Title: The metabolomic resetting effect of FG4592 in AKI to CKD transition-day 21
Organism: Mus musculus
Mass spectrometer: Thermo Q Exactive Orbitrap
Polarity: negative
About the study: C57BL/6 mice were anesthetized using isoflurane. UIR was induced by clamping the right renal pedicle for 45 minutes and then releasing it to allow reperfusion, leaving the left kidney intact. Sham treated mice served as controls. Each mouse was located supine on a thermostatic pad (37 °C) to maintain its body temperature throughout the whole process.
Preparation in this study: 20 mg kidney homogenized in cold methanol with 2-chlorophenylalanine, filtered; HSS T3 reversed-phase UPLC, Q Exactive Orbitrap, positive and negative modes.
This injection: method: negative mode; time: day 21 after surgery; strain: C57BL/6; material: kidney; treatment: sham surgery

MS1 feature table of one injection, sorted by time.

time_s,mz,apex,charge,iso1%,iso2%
449,412.006,1.4e5,-,-,-
449,271.925,1.3e5,-,-,-
449,250.940,1.3e5,-,-,-
449,246.902,8.9e4,-,-,-
449,254.934,5.8e4,-,-,-
449,200.994,5.6e4,-,-,-
449,244.065,4.8e4,-,-,-
449,414.003,4.5e4,-,-,-
449,204.055,3.5e4,-,-,-
449,150.041,2.7e4,-,-,-
449,446.083,1.6e5,2,30,-
449,272.055,9.3e4,-,-,-
449,234.077,7.9e4,-,-,-
449,387.203,7.1e4,-,-,-
449,82.953,3.0e4,-,-,-
449,196.097,2.6e4,-,-,-
450,160.076,5.1e5,1,8,-
450,303.992,1.5e5,1,18,-
450,409.141,5.1e4,-,-,-
450,240.043,4.6e4,-,-,-
450,289.045,4.2e4,-,-,-
450,267.063,3.4e4,-,-,-
450,378.033,3.3e4,-,-,-
450,218.049,2.9e4,-,-,-
451,183.102,3.5e4,-,-,-
451,262.026,2.8e4,-,-,-
451,385.188,3.4e4,-,-,-
451,456.284,3.0e4,-,-,-
452,245.093,1.7e5,1,15,-
452,142.068,1.0e5,-,-,-
452,186.059,4.7e4,-,-,-
452,259.028,4.3e4,-,-,-
452,885.552,3.2e4,-,-,-
452,137.023,3.1e5,-,-,-
453,213.076,2.8e4,-,-,-
453,247.155,3.3e4,-,-,-
454,493.068,4.9e4,-,-,-
454,143.107,3.6e4,-,-,-
454,152.045,2.8e4,-,-,-
454,438.127,5.7e5,1,17,-
454,241.073,3.0e4,-,-,-
455,254.013,4.1e4,-,-,-
456,279.019,3.7e4,-,-,-
456,455.098,3.1e4,-,-,-
456,313.932,2.6e4,-,-,-
457,109.003,4.3e5,-,-,-
457,199.097,1.0e5,-,-,-
457,99.044,2.8e4,-,-,-
457,149.993,4.9e5,-,-,-
457,242.086,1.1e5,-,-,-
457,159.102,9.6e4,-,-,-
457,337.040,3.2e4,-,-,-
458,235.036,6.0e4,-,-,-
458,816.438,3.7e4,-,-,-
458,274.892,2.6e4,-,-,-
459,279.120,4.2e4,-,-,-
460,203.001,2.0e5,1,10,-
460,229.108,4.7e4,-,-,-
460,815.936,4.3e4,1,55,-
460,316.050,3.2e4,-,-,-
460,137.023,3.0e5,-,-,-
460,293.017,4.2e4,-,-,-
460,198.113,3.7e4,-,-,-
460,152.045,2.7e4,-,-,-
461,256.156,7.1e4,-,-,-
461,247.963,4.1e4,-,-,-
461,150.041,2.6e4,-,-,-
461,126.030,1.1e5,-,-,-
461,245.139,4.1e4,-,-,-
461,288.182,3.2e4,-,-,-
462,242.140,3.6e4,-,-,-
463,363.106,3.2e4,-,-,-
463,401.241,1.4e5,1,17,-
463,374.222,1.0e5,1,23,29
463,150.041,2.7e4,-,-,-
464,210.113,2.8e4,-,-,-
464,264.125,6.3e4,-,-,-
464,316.152,3.3e4,-,-,-
465,186.113,3.2e5,1,11,-
465,254.140,1.9e5,1,14,-
465,214.108,7.7e4,-,-,-
465,183.004,5.7e4,-,-,-
466,279.124,3.1e4,-,-,-
466,239.092,4.0e4,-,-,-
466,261.979,2.9e4,-,-,-
467,214.144,3.8e4,-,-,-
467,206.064,2.6e4,-,-,-
467,385.188,5.8e4,-,-,-
467,275.070,2.7e4,-,-,-
468,231.124,6.9e4,-,-,-
469,273.146,3.4e4,-,-,-
469,259.112,3.8e4,-,-,-
470,417.120,2.8e5,1,25,-
471,308.126,5.0e4,-,-,-
471,350.939,2.9e5,-,-,-
471,393.891,5.8e4,-,-,-
471,410.894,5.5e4,-,-,-
471,390.160,2.9e4,-,-,-
471,203.128,2.8e4,-,-,-
471,392.932,2.8e4,-,-,-
472,375.960,2.8e5,-,-,-
472,187.050,1.2e5,-,-,-
472,308.971,8.7e4,-,-,-
472,310.968,8.6e4,-,-,-
472,391.894,6.2e4,-,-,-
472,408.896,5.1e4,-,-,-
472,437.880,3.8e4,-,-,-
472,394.929,3.2e4,-,-,-
472,277.156,3.2e4,-,-,-
472,435.883,2.9e4,-,-,-
473,218.086,5.5e4,-,-,-
473,419.122,4.0e4,-,-,-
473,409.093,1.1e5,-,-,-
473,373.116,7.4e4,-,-,-
473,168.988,6.5e4,-,-,-
473,319.134,5.5e4,-,-,-
474,268.156,4.7e5,1,15,-
474,187.006,3.7e5,1,8,-
474,382.130,2.5e5,1,13,-
474,212.979,3.8e4,-,-,-
474,277.123,3.8e4,-,-,-
474,411.090,3.4e4,-,-,-
474,365.139,2.9e4,-,-,-
474,172.006,2.8e4,-,-,-
474,436.112,9.1e4,1,18,-
474,241.073,5.6e4,-,-,-
474,255.089,3.4e4,-,-,-
474,254.049,2.6e4,-,-,-
475,257.151,3.7e4,-,-,-
476,190.897,1.5e5,-,-,-
476,192.894,9.7e4,-,-,-
476,273.146,4.4e4,-,-,-
477,213.025,1.0e5,-,-,-
477,255.160,4.8e4,-,-,-
477,159.055,3.3e4,-,-,-
477,293.017,5.1e4,-,-,-
479,182.009,5.1e4,-,-,-
479,309.102,4.8e4,-,-,-
479,207.012,4.3e4,-,-,-
480,217.108,5.3e4,-,-,-
480,364.141,1.2e5,1,24,-
480,313.120,4.3e4,-,-,-
481,124.006,3.5e4,-,-,-
481,283.085,5.6e4,-,-,-
481,242.989,3.2e4,-,-,-
481,217.976,2.8e4,-,-,-
482,230.868,2.4e5,-,-,-
482,254.140,4.9e4,-,-,-
482,264.074,3.0e4,-,-,-
482,232.865,2.6e4,-,-,-
482,150.041,2.6e4,-,-,-
483,268.156,2.9e4,-,-,-
483,301.095,2.8e4,-,-,-
485,243.081,4.2e4,-,-,-
485,273.171,3.7e4,-,-,-
485,252.034,3.8e4,-,-,-
485,162.981,2.7e4,-,-,-
486,173.103,4.9e4,-,-,-
486,370.181,4.4e4,-,-,-
486,230.103,4.2e4,-,-,-
486,213.015,4.2e4,-,-,-
487,202.000,8.3e4,-,-,-
487,245.139,3.7e4,-,-,-
488,195.066,3.7e4,-,-,-
488,266.140,2.6e4,-,-,-
488,87.007,4.8e5,-,-,-
489,116.034,2.6e5,-,-,-
489,255.992,9.8e4,-,-,-
489,196.097,3.0e4,-,-,-
489,237.080,2.6e4,-,-,-
489,134.046,5.4e5,-,-,-
489,268.039,3.5e4,-,-,-
490,153.091,2.9e4,-,-,-
490,256.156,4.6e4,-,-,-
490,197.081,3.1e4,-,-,-
491,361.151,2.6e4,-,-,-
493,201.113,1.1e5,-,-,-
493,307.130,8.0e4,-,-,-
494,137.023,3.1e5,-,-,-
494,200.129,3.5e4,-,-,-
494,211.097,3.4e4,-,-,-
495,197.118,4.3e4,-,-,-
495,208.061,4.0e4,-,-,-
495,280.131,2.9e4,-,-,-
495,284.079,3.4e4,-,-,-
495,286.166,2.8e4,-,-,-
496,313.121,5.6e4,-,-,-
496,489.304,2.8e4,-,-,-
497,514.325,1.5e5,1,26,-
497,487.307,9.1e4,-,-,-
497,261.071,6.8e4,-,-,-
497,951.714,4.7e4,-,-,-
498,242.140,5.0e4,-,-,-
498,219.123,3.1e4,-,-,-
499,200.092,1.9e5,1,13,-
499,156.102,1.1e5,-,-,-
500,169.086,1.4e5,-,-,-
500,293.064,4.0e4,-,-,-
500,281.140,1.2e5,1,19,-
500,125.096,3.6e4,-,-,-
500,313.931,2.6e4,-,-,-
501,127.111,3.1e4,-,-,-
501,134.035,2.8e4,-,-,-
502,235.953,8.0e4,-,-,-
502,229.053,6.4e4,-,-,-
502,168.029,3.0e4,-,-,-
502,141.091,2.7e4,-,-,-
503,473.146,7.9e4,-,-,-
503,185.081,7.0e4,-,-,-
503,241.108,4.1e4,-,-,-
503,276.128,3.1e4,-,-,-
503,154.061,3.0e4,-,-,-
504,247.155,1.1e5,-,-,-
504,515.087,6.9e4,-,-,-
504,302.198,5.8e4,-,-,-
504,250.112,5.1e4,-,-,-
504,122.031,1.2e5,-,-,-
504,208.097,6.1e4,-,-,-
504,238.145,3.0e4,-,-,-
505,221.082,1.1e5,-,-,-
505,238.870,2.8e4,-,-,-
505,263.129,1.1e5,1,24,-
505,223.097,3.7e4,-,-,-
506,198.113,1.6e5,1,11,-
506,259.028,2.6e4,-,-,-
506,320.151,5.6e4,-,-,-
506,293.097,3.4e4,-,-,-
506,257.103,3.2e4,-,-,-
507,151.025,2.9e5,-,-,-
507,257.176,1.4e5,1,19,-
507,256.156,3.9e4,-,-,-
507,141.066,2.6e4,-,-,-
508,273.171,8.7e4,-,-,-
508,271.167,3.3e4,-,-,-
509,393.066,2.6e4,-,-,-
510,379.162,6.0e4,-,-,-
510,396.152,5.4e4,-,-,-
510,369.133,4.8e4,-,-,-
510,335.023,3.2e4,-,-,-
510,244.119,2.9e4,-,-,-
511,172.039,1.5e5,-,-,-
511,157.086,9.3e4,-,-,-
512,190.050,8.3e4,-,-,-
512,255.053,5.5e4,-,-,-
512,433.115,2.9e5,1,29,-
512,253.050,6.2e4,-,-,-
512,265.029,5.6e4,-,-,-
512,273.884,3.5e4,-,-,-
513,187.060,2.6e4,-,-,-
513,210.113,6.4e4,-,-,-
513,284.079,4.1e4,-,-,-
513,489.303,2.8e4,-,-,-
513,514.325,8.2e4,1,34,-
513,487.307,7.2e4,-,-,-
514,242.083,4.4e4,-,-,-
514,357.121,4.1e4,-,-,-
514,403.126,3.6e4,-,-,-
514,393.098,3.2e4,-,-,-
514,134.895,3.5e4,-,-,-
514,152.045,3.1e4,-,-,-
515,137.023,3.2e5,-,-,-
515,161.081,2.6e4,-,-,-
515,239.092,4.5e4,-,-,-
515,348.149,3.2e4,-,-,-
516,118.050,2.5e5,-,-,-
516,248.096,2.6e4,-,-,-
516,187.087,2.2e5,1,13,-
516,387.240,3.9e4,-,-,-
517,117.018,3.1e5,-,-,-
517,198.113,1.6e5,1,11,-
517,299.198,2.7e4,-,-,-
517,363.019,1.1e5,1,19,-
518,335.024,5.6e4,-,-,-
518,383.211,3.3e4,-,-,-
519,355.140,2.4e5,1,19,-
519,228.160,5.0e4,-,-,-
519,230.140,2.8e4,-,-,-
519,401.219,6.1e4,-,-,-
519,600.391,2.7e4,-,-,-
520,415.198,3.5e4,-,-,-
520,250.072,3.8e4,-,-,-
520,627.410,2.7e4,-,-,-
520,136.998,2.1e5,-,-,-
521,134.046,5.7e5,-,-,-
521,201.124,2.6e4,-,-,-
522,169.086,7.9e4,-,-,-
522,381.102,2.8e4,-,-,-
522,238.913,2.7e4,-,-,-
523,214.108,6.7e4,-,-,-
523,170.118,3.4e4,-,-,-
524,242.140,9.1e4,-,-,-
524,248.129,4.4e4,-,-,-
524,373.151,4.2e4,-,-,-
524,309.102,3.8e4,-,-,-
524,273.171,6.7e4,-,-,-
525,173.117,8.3e4,-,-,-
525,348.149,4.1e4,-,-,-
525,224.056,2.9e4,-,-,-
526,250.076,1.1e5,-,-,-
526,371.244,4.2e4,-,-,-
527,323.125,2.7e4,-,-,-
528,227.129,1.5e5,1,13,-
528,432.224,1.0e5,-,-,-
528,258.081,3.6e4,-,-,-
529,369.229,5.4e5,-,-,-
529,198.113,2.1e5,-,-,-
529,405.205,6.4e4,-,-,-
529,213.113,4.1e4,-,-,-
529,291.001,3.0e4,-,-,-
531,191.068,5.0e5,1,7,-
532,370.232,1.2e5,-,-,-
532,136.015,3.4e4,-,-,-
532,135.044,2.2e5,-,-,-
533,286.166,1.1e5,-,-,-
533,414.214,7.3e4,-,-,-
533,219.059,3.1e4,-,-,-
533,226.966,3.1e4,-,-,-
533,188.035,2.9e4,-,-,-
534,260.097,3.8e4,-,-,-
534,223.097,3.5e4,-,-,-
534,251.104,2.7e4,-,-,-
534,324.966,5.8e4,-,-,-
534,326.963,4.7e4,-,-,-
534,125.899,2.9e4,-,-,-
535,229.144,6.9e4,-,-,-
535,343.224,2.8e4,-,-,-
536,202.090,1.5e5,-,-,-
537,200.129,5.1e5,1,12,-
537,361.203,1.3e5,1,25,-
538,222.113,9.7e4,-,-,-
538,224.056,3.7e4,-,-,-
538,505.044,2.7e4,-,-,-
538,337.039,3.5e4,-,-,-
538,305.161,3.2e4,-,-,-
538,273.135,4.0e4,-,-,-
539,87.007,4.8e5,-,-,-
539,137.023,3.3e5,-,-,-
539,300.182,1.0e5,1,21,-
539,243.124,5.4e4,-,-,-
539,195.102,4.0e4,-,-,-
539,230.086,4.0e4,-,-,-
539,201.022,2.8e4,-,-,-
540,243.160,4.2e4,-,-,-
540,185.092,3.0e4,-,-,-
541,298.166,5.1e4,-,-,-
541,314.123,2.8e4,-,-,-
541,250.145,3.4e4,-,-,-
541,387.115,2.9e4,-,-,-
541,212.129,2.7e4,-,-,-
541,464.214,2.7e4,-,-,-
542,141.922,1.9e5,-,-,-
542,357.240,3.4e5,1,22,-
542,313.120,1.1e5,-,-,-
542,411.108,4.5e4,-,-,-
542,277.146,4.0e4,-,-,-
542,986.752,2.8e4,-,-,-
542,130.050,2.7e5,-,-,-
542,420.236,1.9e5,1,20,-
542,375.132,7.5e4,-,-,-
542,457.166,3.3e4,-,-,-
542,275.097,2.7e4,-,-,-
543,421.137,5.3e4,-,-,-
543,401.219,5.2e4,1,31,-
543,393.217,3.7e4,-,-,-
543,195.066,2.7e4,-,-,-
543,359.187,2.7e4,-,-,-
543,363.178,2.9e4,-,-,-
544,181.086,4.4e4,-,-,-
544,174.055,1.4e5,-,-,-
544,270.172,3.0e4,-,-,-
545,194.923,2.6e4,-,-,-
545,224.129,1.4e5,-,-,-
545,180.988,7.5e4,-,-,-
545,255.160,4.4e4,-,-,-
545,337.039,2.6e4,-,-,-
546,244.985,1.4e5,-,-,-
546,383.211,6.4e4,-,-,-
546,414.214,6.0e4,-,-,-
546,256.101,3.8e4,-,-,-
546,371.244,2.7e4,-,-,-
546,401.088,4.2e4,-,-,-
547,152.001,2.8e4,-,-,-
547,240.994,3.4e4,-,-,-
547,179.107,3.2e4,-,-,-
547,257.176,3.0e4,-,-,-
547,134.023,2.8e4,-,-,-
548,349.003,1.4e5,1,19,-
548,232.924,2.7e4,-,-,-
548,389.032,3.9e4,-,-,-
548,164.926,3.1e4,-,-,-
549,406.022,6.8e4,-,-,-
549,241.144,6.8e4,-,-,-
549,184.097,3.2e4,-,-,-
549,351.018,5.0e4,-,-,-
550,245.049,4.6e4,-,-,-
550,255.124,2.6e4,-,-,-
550,447.188,4.7e4,-,-,-
550,189.076,3.9e4,-,-,-
551,150.040,2.7e4,-,-,-
551,465.146,1.5e5,1,22,-
